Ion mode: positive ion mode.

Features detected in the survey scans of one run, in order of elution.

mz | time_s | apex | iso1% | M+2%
112.957 | 400 | 7.1e0 | - | -
166.993 | 401 | 4.1e0 | - | -
111.527 | 401 | 1.1e1 | - | -
115.969 | 402 | 1.8e1 | - | -
236.944 | 402 | 7.1e0 | - | -
117.977 | 402 | 6.1e0 | - | -
182.990 | 402 | 3.7e1 | - | -
186.967 | 402 | 3.1e1 | - | -
159.968 | 402 | 1.4e1 | - | -
110.021 | 403 | 2.5e1 | - | -
143.964 | 403 | 1.4e1 | - | -
201.016 | 403 | 3.0e1 | - | -
112.973 | 403 | 1.2e1 | - | -
158.010 | 404 | 1.7e1 | - | -
184.991 | 404 | 1.6e1 | - | -
139.995 | 404 | 1.5e1 | - | -
113.019 | 404 | 8.1e0 | - | -
102.095 | 405 | 2.9e1 | - | -
145.947 | 405 | 9.1e0 | - | -
169.981 | 405 | 1.5e1 | - | -
125.971 | 405 | 5.1e0 | - | -
112.017 | 406 | 2.2e1 | - | -
171.999 | 406 | 1.0e1 | - | -
153.013 | 406 | 4.1e0 | - | -
172.006 | 407 | 8.5e0 | - | -
182.989 | 407 | 3.9e1 | - | -
110.025 | 407 | 2.1e1 | - | -
117.963 | 407 | 8.1e0 | - | -
100.018 | 408 | 4.2e0 | - | -
142.969 | 409 | 1.4e1 | - | -
169.986 | 409 | 1.3e1 | - | -
101.509 | 409 | 6.1e0 | - | -
102.033 | 409 | 4.1e0 | - | -
110.524 | 410 | 5.1e0 | - | -
112.021 | 411 | 3.3e1 | 16 | -
100.513 | 411 | 2.1e1 | - | -
147.971 | 411 | 4.1e0 | - | -
285.177 | 411 | 4.1e0 | - | -
115.969 | 411 | 1.3e1 | - | -
107.078 | 411 | 5.1e0 | - | -
